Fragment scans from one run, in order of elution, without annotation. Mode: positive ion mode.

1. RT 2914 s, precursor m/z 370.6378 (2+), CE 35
467.2462,1.000
361.9951,0.977
466.2274,0.789
274.0692,0.378
275.1467,0.332
144.9686,0.301
339.2981,0.260
611.3264,0.238
468.2812,0.231
362.8094,0.213
283.8491,0.207
201.0290,0.159
353.0981,0.144
130.0015,0.109
449.2473,0.107
612.3539,0.107
173.0924,0.098
282.8590,0.072
333.0955,0.071
431.3146,0.063
347.6148,0.063
330.2157,0.059
352.3676,0.053
257.1405,0.050
276.2455,0.046
448.4582,0.045
312.1823,0.043
297.1866,0.043

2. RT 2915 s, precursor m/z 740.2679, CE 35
722.2414,1.000
723.5994,0.939
611.5977,0.501
610.9872,0.383
594.4750,0.308
696.7126,0.213
595.9929,0.213
694.5900,0.209
466.0938,0.195
467.1557,0.173
705.3892,0.172
593.4888,0.168
578.5057,0.160
446.6973,0.136
547.2076,0.135
459.1241,0.116
683.6351,0.111
401.4485,0.110
608.5465,0.105
316.3347,0.100
579.1279,0.093
577.5396,0.088
264.1401,0.083
422.2038,0.079
367.1147,0.076
618.2188,0.076
556.4850,0.072
648.5156,0.071

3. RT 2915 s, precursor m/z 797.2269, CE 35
776.3132,1.000
668.4814,0.916
753.6882,0.830
780.5142,0.670
762.3829,0.649
733.2321,0.414
735.7111,0.321
651.4655,0.288
669.6058,0.254
450.3132,0.253
714.3456,0.241
489.2802,0.235
601.5555,0.233
781.5875,0.227
726.1140,0.222
732.1169,0.222
684.4267,0.203
739.8951,0.191
564.5076,0.186
708.3129,0.178
666.1993,0.160
682.4436,0.160
779.3063,0.158
254.1411,0.156
429.7251,0.156
262.3128,0.156
341.3727,0.151
550.4412,0.143

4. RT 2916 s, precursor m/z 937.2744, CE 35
918.3636,1.000
893.1473,1.000
879.9680,0.822
913.3593,0.760
919.2747,0.739
891.0065,0.710
687.9138,0.681
771.4467,0.626
836.6537,0.607
630.1574,0.470
786.4761,0.467
398.3267,0.439
805.0347,0.429
911.6732,0.429
595.3504,0.380
761.2001,0.379
822.8187,0.371
757.3788,0.345
770.0633,0.322
689.2746,0.320
732.4870,0.302
683.5810,0.296
336.0110,0.274
434.0925,0.272
415.3085,0.261
802.6299,0.260
798.6699,0.254
476.1054,0.253

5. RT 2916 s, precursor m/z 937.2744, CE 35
893.5211,1.000
881.7242,0.656
925.8646,0.448
596.4889,0.411
545.2907,0.396
579.3708,0.378
276.9482,0.356
894.2535,0.339
779.7693,0.311
902.3078,0.310
717.9731,0.306
470.4258,0.302
624.2554,0.299
920.3117,0.292
626.4358,0.251
775.8570,0.240
414.1673,0.232
807.0829,0.218
809.3205,0.214
740.2379,0.205
919.4017,0.197
417.2957,0.194
605.1744,0.194
629.3081,0.193
635.4195,0.182
852.4121,0.177
731.6161,0.164
789.8323,0.151

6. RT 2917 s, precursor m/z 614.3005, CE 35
485.2496,1.000
467.4604,0.840
596.3902,0.714
433.3168,0.674
273.8786,0.636
370.9777,0.600
595.6058,0.537
451.5455,0.432
583.6509,0.403
303.1028,0.366
367.2853,0.350
486.2338,0.331
469.3417,0.327
320.9888,0.311
604.9822,0.308
521.9438,0.304
402.1664,0.294
540.4073,0.277
597.4828,0.273
556.6548,0.265
559.9384,0.249
578.4885,0.222
362.9302,0.216
549.8857,0.213
555.7110,0.182
345.1695,0.177
552.4527,0.176
577.3764,0.169

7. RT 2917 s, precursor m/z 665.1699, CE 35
271.2218,1.000
533.2294,0.245
519.3156,0.105
272.2294,0.059
647.3328,0.050
620.6641,0.039
428.4121,0.037
497.2938,0.037
530.7593,0.037
592.8569,0.036
313.2305,0.035
301.2824,0.033
488.9191,0.031

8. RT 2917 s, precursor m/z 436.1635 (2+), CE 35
398.8846,1.000
371.7787,0.876
427.5009,0.697
362.6794,0.682
742.3945,0.528
363.3281,0.292
743.5016,0.166
129.9987,0.110
404.8286,0.096
418.3122,0.062
564.2715,0.058
308.1083,0.055
428.2569,0.054
384.7098,0.052
598.3209,0.051
417.4678,0.049
334.1902,0.049
389.9247,0.048
426.4181,0.042
320.3060,0.041
324.8788,0.040
796.4880,0.039
724.4774,0.037
354.2489,0.036
353.4834,0.034
725.4612,0.034
392.2849,0.034
419.3194,0.032

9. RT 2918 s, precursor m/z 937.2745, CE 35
901.7935,1.000
808.3204,0.678
775.3785,0.647
919.8662,0.614
902.7504,0.592
912.6205,0.586
525.3147,0.476
908.8579,0.431
432.9995,0.426
884.1124,0.392
850.1225,0.306
920.7962,0.301
621.3101,0.272
583.0762,0.261
894.1325,0.251
504.2933,0.245
744.2576,0.236
806.4058,0.234
889.4876,0.219
301.3275,0.218
769.7700,0.207
567.6390,0.197
564.9282,0.184
906.3979,0.180
852.0267,0.174
622.8353,0.169
893.2907,0.168
739.3816,0.167

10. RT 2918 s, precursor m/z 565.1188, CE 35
271.1340,1.000
317.1278,0.909
433.1523,0.442
547.2287,0.100
403.1766,0.073
359.2255,0.038

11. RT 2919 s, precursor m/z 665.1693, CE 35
271.1572,1.000
533.2369,0.700
380.3685,0.066
647.1161,0.063
428.4459,0.059
489.5097,0.055
435.4488,0.051
519.2087,0.044
508.4116,0.041
650.0912,0.038
313.1141,0.036
531.7709,0.035
515.1145,0.034
301.9282,0.034

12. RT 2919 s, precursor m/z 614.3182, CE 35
433.4208,1.000
485.3884,0.995
596.3082,0.876
467.3427,0.794
595.3909,0.487
451.4914,0.460
548.9896,0.456
597.8087,0.437
589.0503,0.328
320.8360,0.300
533.2010,0.280
577.5825,0.249
394.3331,0.209
532.2966,0.196
396.2131,0.182
541.3400,0.155
334.8967,0.154
583.8685,0.151
412.2908,0.148
280.0516,0.148
353.2973,0.142
437.5176,0.133
430.6501,0.131
429.4530,0.130
470.2057,0.122
591.8890,0.120
435.4589,0.117
602.5766,0.106

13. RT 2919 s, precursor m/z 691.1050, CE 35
271.1231,1.000
433.1918,0.771
529.1506,0.128
673.3674,0.054
672.1953,0.040

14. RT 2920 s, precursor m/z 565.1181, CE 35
317.0750,1.000
271.1514,0.775
433.1611,0.498
547.3204,0.110
403.2289,0.052
359.3269,0.047

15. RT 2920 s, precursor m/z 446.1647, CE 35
437.2556,1.000
205.0784,0.992
247.0981,0.681
289.1190,0.621
393.0780,0.613
181.0683,0.570
380.8115,0.322
372.7194,0.259
436.3236,0.247
371.9053,0.223
428.2697,0.212
375.1348,0.182
308.1902,0.156
429.1161,0.125
189.0882,0.106
363.7673,0.103
271.1093,0.098
381.8827,0.091
153.0524,0.089
266.0747,0.082
407.6980,0.074
411.1830,0.072
248.1082,0.070
231.0686,0.065
193.1102,0.063
307.2227,0.060
222.9749,0.055
173.0346,0.053

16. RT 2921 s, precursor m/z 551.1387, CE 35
303.1179,1.000
533.1982,0.341
302.2393,0.240
301.1033,0.185
514.9991,0.159
345.1329,0.133
411.2460,0.089
532.2684,0.067
464.1686,0.056
327.1234,0.047
369.2575,0.043
179.0313,0.034

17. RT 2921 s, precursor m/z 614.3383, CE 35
596.2037,1.000
433.4742,0.982
467.4002,0.757
595.3173,0.722
485.3318,0.575
605.5417,0.523
466.7374,0.470
602.1495,0.407
549.8116,0.406
449.3900,0.381
578.0314,0.368
323.2179,0.306
514.5320,0.303
289.0278,0.280
535.2972,0.240
318.1856,0.209
528.0738,0.201
340.3968,0.195
600.1072,0.193
548.9350,0.186
257.3176,0.181
583.0838,0.180
540.3970,0.167
576.4109,0.165
382.6604,0.158
490.9938,0.158
565.4255,0.156
370.7349,0.147

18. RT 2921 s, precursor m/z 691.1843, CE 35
271.0480,1.000
433.1413,0.802
529.2758,0.103
673.3425,0.038

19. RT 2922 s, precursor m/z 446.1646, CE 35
437.2560,1.000
205.0077,0.990
247.0692,0.742
393.0063,0.713
289.1800,0.708
181.0065,0.678
372.7395,0.289
375.0396,0.202
436.2987,0.172
371.9864,0.164
380.7219,0.161
189.1056,0.122
271.2000,0.107
308.2068,0.103
248.1321,0.092
266.0316,0.080
230.9225,0.078
222.9462,0.074
193.0587,0.073
427.3332,0.070
173.0825,0.069
145.0435,0.067
407.8111,0.062
411.1364,0.062
179.0738,0.059
153.1200,0.057
307.2390,0.039
160.9919,0.038

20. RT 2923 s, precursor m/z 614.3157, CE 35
596.4199,1.000
595.3245,0.564
540.5546,0.235
387.3218,0.210
370.3577,0.190
584.0126,0.175
568.5531,0.171
467.2062,0.164
548.7178,0.156
578.4709,0.151
602.1872,0.146
505.2712,0.144
441.2716,0.124
449.2860,0.123
437.4418,0.118
495.5560,0.117
259.0970,0.113
451.2291,0.092
585.4539,0.076
219.2091,0.076
605.2258,0.075
434.4468,0.074
549.4725,0.073
600.2709,0.073
554.5159,0.067
258.1978,0.067
481.5621,0.066
485.0941,0.064

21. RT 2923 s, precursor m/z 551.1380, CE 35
303.2325,1.000
533.2192,0.235
302.1635,0.186
301.1319,0.167
515.0873,0.135
345.1553,0.106
532.5673,0.101
411.2779,0.099
327.1842,0.065
369.2117,0.054
465.2079,0.043
464.2817,0.032
179.0951,0.031
383.1338,0.030

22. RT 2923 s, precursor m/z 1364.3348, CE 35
1277.8730,1.000
1328.0275,0.864
1307.1178,0.774
1224.0586,0.755
1246.7487,0.712
779.8611,0.547
1213.4834,0.479
568.8945,0.263

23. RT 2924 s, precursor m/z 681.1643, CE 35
301.0898,1.000
549.1602,0.529
286.1430,0.089
595.1210,0.058
463.1391,0.050
505.2469,0.030

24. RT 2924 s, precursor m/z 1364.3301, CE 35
430.1720,1.000

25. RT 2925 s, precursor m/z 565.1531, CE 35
317.1655,1.000
271.2210,0.590
433.2302,0.328
546.7754,0.108
547.4326,0.078
359.0859,0.078
548.4131,0.070
387.3280,0.061
519.3481,0.044
520.5202,0.042
367.0627,0.039
521.6268,0.037
490.5777,0.036

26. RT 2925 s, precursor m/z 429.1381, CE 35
364.0700,1.000
411.3381,0.695
391.2494,0.629
393.1591,0.456
410.1250,0.377
355.1155,0.369
342.3527,0.344
364.9820,0.255
145.1686,0.185
129.8637,0.170
312.3707,0.166
326.1638,0.143
289.0943,0.138
307.8531,0.132
385.3557,0.124
392.2994,0.118
325.2574,0.103
295.1250,0.096
356.0637,0.095
257.2311,0.095
300.1003,0.087
383.3551,0.087
247.2726,0.084
412.4618,0.083
181.1709,0.083
401.1222,0.078
375.1289,0.071
163.1262,0.069

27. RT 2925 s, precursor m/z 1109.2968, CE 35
933.0828,1.000
866.1823,0.854
1091.4279,0.746
979.7441,0.579
801.6983,0.502
475.9526,0.466
991.9165,0.382
720.6855,0.319
1065.9460,0.289
930.4095,0.282
687.3552,0.225
1047.7710,0.198
771.5497,0.146
1035.0835,0.143
408.3694,0.106
1010.4169,0.078

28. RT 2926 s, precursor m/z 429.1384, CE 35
363.8925,1.000
411.1570,0.875
393.1187,0.363
390.6799,0.358
364.8269,0.286
342.3748,0.276
410.2445,0.260
308.2219,0.239
354.8800,0.238
289.2542,0.200
391.3560,0.191
419.6602,0.174
179.0640,0.166
327.0833,0.148
205.7732,0.145
130.0253,0.144
383.4212,0.141
247.2479,0.137
385.2169,0.133
400.9894,0.131
145.1615,0.123
392.0384,0.115
357.2478,0.111
205.0389,0.105
334.0631,0.105
207.1537,0.101
388.2534,0.099
341.0808,0.096

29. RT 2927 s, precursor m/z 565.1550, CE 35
317.1292,1.000
271.1691,0.672
433.1611,0.315
403.2064,0.085
387.0703,0.049
546.8262,0.049
359.0933,0.041
521.3304,0.039
547.5787,0.035
437.3210,0.032
250.7992,0.030

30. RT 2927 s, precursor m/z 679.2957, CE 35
647.4962,1.000
508.0146,0.601
661.7048,0.428
464.1444,0.309
557.5702,0.175
575.3695,0.173
322.7948,0.161
532.5568,0.147
651.3655,0.124
629.4827,0.122
634.6532,0.121
309.0163,0.117
503.2844,0.116
522.4182,0.114
315.3461,0.109
490.5230,0.097
664.2924,0.093
476.4858,0.063
616.8820,0.063
390.3540,0.056
630.8893,0.055
430.7497,0.048
606.4109,0.048

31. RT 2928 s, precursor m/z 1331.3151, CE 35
898.6923,1.000
1182.9529,0.667
538.3425,0.621
937.4971,0.444
1169.9705,0.370
1234.7622,0.206

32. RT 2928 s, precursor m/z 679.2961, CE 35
647.2587,1.000
661.6071,0.407
522.2636,0.334
464.3563,0.228
417.3600,0.225
490.4855,0.197
337.3749,0.146
620.2413,0.138
482.2384,0.099
363.8623,0.093
508.1081,0.092
435.2576,0.086
204.0498,0.076
517.5671,0.069
633.2121,0.066
619.2641,0.062
562.7244,0.061
451.4617,0.061
324.9166,0.057
664.9637,0.046
603.1887,0.042
471.4175,0.040
498.7334,0.037
465.4141,0.035
298.9003,0.033
549.2676,0.033
494.5412,0.033

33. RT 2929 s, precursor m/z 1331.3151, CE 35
1249.7231,1.000
1170.7251,0.851
1170.1207,0.650
1164.1113,0.412
1021.8871,0.369
1287.9397,0.356
1281.7485,0.142

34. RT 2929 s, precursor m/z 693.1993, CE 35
271.1116,1.000
433.1157,0.854
531.3262,0.100
434.0944,0.076
272.2282,0.049

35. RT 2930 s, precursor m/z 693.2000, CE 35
271.0791,1.000
433.0978,0.692
531.2825,0.096
434.1432,0.067
272.2050,0.036
675.3671,0.032

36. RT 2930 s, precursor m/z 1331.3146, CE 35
1296.2334,1.000
1195.4126,0.883
1189.6633,0.685
1227.3643,0.334
1300.4949,0.301
1312.5300,0.297

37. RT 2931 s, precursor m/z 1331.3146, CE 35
1309.4380,1.000
781.2830,0.590
648.2989,0.569
1267.4126,0.358
1185.3379,0.100
1300.4427,0.100

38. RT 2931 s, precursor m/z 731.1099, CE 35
481.5846,1.000
461.3003,0.782
712.4561,0.683
713.4213,0.550
700.6602,0.460
701.7532,0.459
682.5364,0.443
618.6255,0.431
583.4997,0.323
568.5125,0.273
565.5520,0.213
628.2078,0.213
611.4818,0.165
717.5743,0.142
550.9802,0.142
269.2107,0.140

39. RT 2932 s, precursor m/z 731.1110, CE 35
461.2704,1.000
566.6784,0.386
544.9763,0.348
306.1914,0.285
555.2065,0.264
350.2183,0.242
552.2908,0.217
595.2127,0.210
431.0018,0.203
713.3934,0.196
704.8309,0.166
347.2299,0.164
281.2040,0.135
558.1528,0.113
629.7051,0.104
685.1508,0.099

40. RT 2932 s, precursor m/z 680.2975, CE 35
647.3455,1.000
522.2046,0.324
629.2894,0.114
464.2660,0.113
490.2917,0.098
508.0917,0.083
643.3540,0.078
611.4237,0.047
603.3964,0.045
401.2451,0.036
661.3258,0.035

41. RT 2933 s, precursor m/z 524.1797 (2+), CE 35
450.8149,1.000
459.7055,0.976
486.7870,0.281
740.2566,0.107
308.0761,0.102
460.3322,0.094
515.2803,0.094
386.2724,0.089
408.1857,0.088
395.2004,0.084
748.3440,0.072
422.2360,0.066
432.7652,0.063
413.1940,0.062
487.4009,0.042
441.6497,0.040
593.3323,0.033
742.2530,0.033
771.3834,0.032

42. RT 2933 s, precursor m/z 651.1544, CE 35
271.0908,1.000
519.1856,0.615
565.1713,0.050
433.2751,0.047
475.2227,0.036
403.2709,0.031

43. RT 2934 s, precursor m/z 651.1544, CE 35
271.0939,1.000
519.1794,0.610
520.1724,0.138
272.1004,0.121
433.0923,0.046
565.1943,0.044

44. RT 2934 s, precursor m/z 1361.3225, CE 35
709.7842,1.000
1198.3087,0.605
1331.6866,0.333
1316.2878,0.296

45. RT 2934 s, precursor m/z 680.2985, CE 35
647.3254,1.000
522.2351,0.272
464.3553,0.147
629.3316,0.102
490.3289,0.091
508.1510,0.080
643.3582,0.058
611.3410,0.052
648.3738,0.051
603.3653,0.044
661.3821,0.043
401.1739,0.036

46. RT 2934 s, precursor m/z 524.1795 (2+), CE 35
459.7692,1.000
450.8055,0.997
486.7128,0.240
740.2731,0.117
408.3671,0.113
515.3200,0.106
308.0927,0.096
441.9783,0.079
413.2005,0.076
748.3062,0.074
395.2983,0.073
386.3181,0.073
422.2698,0.060
593.4273,0.046
771.3204,0.037
506.2830,0.035
742.2860,0.034
575.3464,0.032

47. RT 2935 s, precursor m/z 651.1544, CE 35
271.0794,1.000
519.1895,0.665
272.1295,0.136
520.1757,0.136
565.1202,0.055
433.0902,0.049
475.1755,0.038

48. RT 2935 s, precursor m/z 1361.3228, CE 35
1330.9895,1.000
680.6434,0.164
905.7959,0.082
1316.6177,0.064
1342.2349,0.058

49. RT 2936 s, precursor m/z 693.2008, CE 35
271.0995,1.000
433.1379,0.646
434.1992,0.350
272.1635,0.324
532.2917,0.090
531.2953,0.069

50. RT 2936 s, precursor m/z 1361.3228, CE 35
1031.5674,1.000
1223.1924,0.955
1273.9971,0.901
557.4248,0.567
678.3529,0.289

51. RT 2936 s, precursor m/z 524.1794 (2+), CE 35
459.8592,1.000
450.8927,0.732
486.8691,0.189
308.2166,0.098
740.2767,0.082
515.2320,0.079
748.2993,0.064
408.2282,0.058
386.3976,0.056
515.8640,0.048
395.3022,0.045
441.7241,0.039
413.4509,0.035
593.2509,0.034
742.4415,0.034
460.8123,0.033

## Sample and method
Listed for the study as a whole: Petroselinum crispum, blank sample
MS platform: LTQ-FT (Thermo Fisher Scientific)
This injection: organism: Petroselinum crispum; treatment: cultivation shelf grown; cultivar: Paramount; tissue: root
Project: LC-MS analysis of parsley
